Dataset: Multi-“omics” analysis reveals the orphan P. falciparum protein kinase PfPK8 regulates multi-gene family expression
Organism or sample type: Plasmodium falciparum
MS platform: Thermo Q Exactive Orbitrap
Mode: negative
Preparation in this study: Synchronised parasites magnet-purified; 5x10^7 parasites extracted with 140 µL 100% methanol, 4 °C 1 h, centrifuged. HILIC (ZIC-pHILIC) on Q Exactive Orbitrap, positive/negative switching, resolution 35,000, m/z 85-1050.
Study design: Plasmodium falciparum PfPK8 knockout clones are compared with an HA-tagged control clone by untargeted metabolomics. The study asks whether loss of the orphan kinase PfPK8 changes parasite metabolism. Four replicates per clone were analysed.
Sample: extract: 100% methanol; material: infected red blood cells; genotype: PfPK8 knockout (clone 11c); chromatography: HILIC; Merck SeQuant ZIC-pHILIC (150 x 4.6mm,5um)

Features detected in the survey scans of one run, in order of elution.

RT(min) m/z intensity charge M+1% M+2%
14.85 911.322 1.3e5 - - -
14.85 914.325 1.3e5 - - -
14.85 610.192 1.3e5 - - -
14.85 792.155 8.6e4 - - -
14.85 245.104 7.3e4 - - -
14.85 161.011 7.2e4 - - -
14.85 793.260 6.6e4 - - -
14.87 506.094 4.1e5 1 22 -
14.87 244.085 3.4e5 - - -
14.87 148.531 2.9e5 - - -
14.87 96.965 1.8e5 - - -
14.87 182.075 1.6e5 - - -
14.87 872.226 1.5e5 - - -
14.87 226.048 1.4e5 - - -
14.87 218.103 1.1e5 - - -
14.87 449.107 8.1e4 - - -
14.87 411.130 7.9e4 - - -
14.87 632.173 7.9e4 - - -
14.87 180.952 5.6e4 - - -
14.87 185.105 4.6e4 - - -
14.88 96.963 2.7e5 - - -
14.88 226.164 1.0e5 - - -
14.88 1097.391 8.2e4 - - -
14.88 158.082 7.2e4 - - -
14.88 874.325 6.7e4 - - -
14.88 426.166 6.4e4 - - -
14.88 117.056 5.8e4 - - -
14.90 487.306 3.6e5 1 26 -
14.90 689.160 1.9e5 1 28 -
14.90 129.019 1.1e5 - - -
14.90 145.084 8.4e4 - - -
14.90 1055.296 7.3e4 - - -
14.91 325.125 4.2e5 - - -
14.91 691.260 5.8e4 - - -
14.91 135.030 5.1e4 - - -
14.93 111.020 3.5e5 - - -
14.93 877.327 2.4e5 1 36 -
14.93 1060.393 1.1e5 1 24 -
14.94 444.104 2.7e5 - - -
14.94 292.134 1.5e5 - - -
14.94 810.235 1.1e5 - - -
14.94 627.171 1.1e5 - - -
14.94 303.049 7.3e4 - - -
14.94 265.021 6.9e4 - - -
14.94 300.049 5.7e4 - - -
14.94 155.060 4.6e4 - - -
14.94 253.218 4.6e4 - - -
14.94 768.140 4.6e4 - - -
14.94 469.099 4.5e4 - - -
14.96 217.083 2.0e5 - - -
14.96 840.330 1.8e5 - - -
14.96 112.979 1.4e5 - - -
14.96 109.041 7.9e4 - - -
14.96 149.009 6.6e4 - - -
14.96 1023.399 6.6e4 - - -
14.96 773.242 6.3e4 - - -
14.96 585.075 6.2e4 - - -
14.96 165.040 6.2e4 - - -
14.96 533.176 6.1e4 - - -
14.96 956.308 5.1e4 - - -
14.97 146.059 2.7e5 - - -
14.97 300.131 2.1e5 - - -
14.97 657.263 1.8e5 1 31 -
14.97 351.109 1.0e5 - - -
14.97 679.245 9.9e4 - - -
14.97 862.314 6.4e4 - - -
14.97 125.036 5.8e4 - - -
14.97 201.113 4.8e4 - - -
14.99 112.993 1.9e5 - - -
14.99 474.196 1.4e5 - - -
14.99 489.303 1.3e5 1 39 -
14.99 195.051 1.0e5 - - -
14.99 496.179 1.0e5 - - -
14.99 131.091 8.3e4 - - -
14.99 724.273 7.9e4 - - -
14.99 372.222 6.8e4 - - -
14.99 154.076 4.9e4 - - -
14.99 243.027 4.6e4 - - -
14.99 269.212 4.5e4 - - -
15.00 145.077 4.5e5 - - -
15.00 313.113 3.5e5 - - -
15.00 261.009 1.5e5 - - -
15.00 541.205 1.4e5 - - -
15.00 597.398 1.3e5 1 42 -
15.00 261.076 1.0e5 - - -
15.00 327.142 8.7e4 - - -
15.00 154.049 6.7e4 - - -
15.00 700.168 5.0e4 - - -
15.02 145.047 2.7e5 - - -
15.02 358.139 2.6e5 1 7 -
15.02 145.081 8.9e4 - - -
15.02 159.066 8.6e4 - - -
15.02 523.084 6.2e4 - - -
15.02 329.087 5.7e4 - - -
15.02 296.038 5.5e4 - - -
15.04 274.105 3.5e5 1 11 -
15.04 167.044 2.8e5 - - -
15.04 517.099 1.3e5 - - -
15.04 663.169 7.6e4 - - -
15.04 315.060 6.3e4 - - -
15.04 352.057 6.0e4 - - -
15.04 795.196 5.1e4 - - -
15.05 341.109 1.1e5 - - -
15.05 98.967 1.1e5 - - -
15.05 480.102 9.7e4 - - -
15.05 229.045 8.9e4 - - -
15.05 713.475 5.9e4 - - -
15.07 112.977 2.2e5 - - -
15.07 321.131 1.9e5 - - -
15.07 612.123 1.8e5 - - -
15.07 402.199 1.7e5 - - -
15.07 192.991 1.5e5 - - -
15.07 277.116 1.0e5 - - -
15.07 214.048 5.2e4 - - -
15.07 193.123 4.7e4 - - -
15.07 193.051 4.6e4 - - -
15.08 633.171 1.3e5 1 29 -
15.08 359.050 9.4e4 - - -
15.08 384.099 8.3e4 - - -
15.08 764.101 5.4e4 - - -
15.08 137.991 5.2e4 - - -
15.10 314.112 2.8e5 - - -
15.10 372.118 1.3e5 - - -
15.10 299.098 9.7e4 - - -
15.10 154.015 7.1e4 - - -
15.10 524.092 6.3e4 - - -
15.10 138.980 6.1e4 - - -
15.10 670.167 5.8e4 - - -
15.10 397.134 5.7e4 - - -
15.10 451.040 4.7e4 - - -
15.12 197.022 1.9e5 - - -
15.12 144.997 1.4e5 - - -
15.12 112.974 1.1e5 - - -
15.12 412.149 1.0e5 1 14 -
15.12 315.012 9.0e4 - - -
15.12 466.087 6.8e4 - - -
15.12 379.110 5.8e4 - - -
15.12 229.120 5.6e4 - - -
15.12 131.031 5.6e4 - - -
15.12 145.033 5.3e4 - - -
15.12 682.081 5.1e4 3 176 -
15.12 612.030 5.0e4 - - -
15.13 229.059 2.7e5 - - -
15.13 258.039 1.9e5 - - -
15.13 131.035 1.7e5 - - -
15.13 116.929 1.3e5 - - -
15.13 229.114 1.2e5 - - -
15.13 564.123 1.0e5 1 33 -
15.13 344.122 7.8e4 - - -
15.13 917.167 7.1e4 - - -
15.13 677.160 6.8e4 - - -
15.13 359.168 6.1e4 - - -
15.15 145.029 1.4e5 - - -
15.15 399.081 1.1e5 - - -
15.15 530.105 1.0e5 - - -
15.15 113.072 5.7e4 - - -
15.15 419.142 5.3e4 - - -
15.15 707.054 4.9e4 - - -
15.16 113.036 4.5e5 1 8 -
15.16 145.004 1.7e5 - - -
15.16 777.106 9.0e4 - - -
15.16 335.073 7.7e4 - - -
15.16 211.034 7.1e4 - - -
15.16 537.099 6.0e4 - - -
15.16 765.098 5.7e4 - - -
15.18 185.093 2.0e5 - - -
15.18 173.016 1.1e5 - - -
15.18 695.087 6.0e4 - - -
15.18 625.036 5.6e4 - - -
15.18 167.997 5.6e4 - - -
15.18 132.044 4.8e4 - - -
15.18 642.240 4.5e4 - - -
15.20 597.350 3.9e5 1 38 9
15.20 619.154 2.6e5 1 19 -
15.20 229.102 2.0e5 - - -
15.20 717.190 1.9e5 1 23 -
15.20 907.588 1.7e5 1 58 19
15.20 285.082 1.3e5 - - -
15.20 131.056 1.3e5 - - -
15.20 397.087 1.0e5 - - -
15.20 835.147 9.0e4 - - -
15.20 299.050 6.5e4 - - -
15.20 263.100 6.2e4 - - -
15.20 328.080 5.8e4 - - -
15.21 313.081 2.8e5 - - -
15.21 114.020 2.1e5 - - -
15.21 681.419 2.0e5 - - -
15.21 274.141 2.0e5 1 8 -
15.21 577.130 1.8e5 1 21 -
15.21 823.518 1.4e5 1 47 -
15.21 633.122 1.0e5 1 17 -
15.21 481.155 9.3e4 - - -
15.21 493.061 9.0e4 - - -
15.21 259.057 7.3e4 - - -
15.21 131.061 5.3e4 - - -
15.21 191.020 4.9e4 - - -
15.21 501.075 4.7e4 - - -
15.23 383.119 1.1e5 - - -
15.23 549.101 7.0e4 - - -
15.23 133.051 5.1e4 - - -
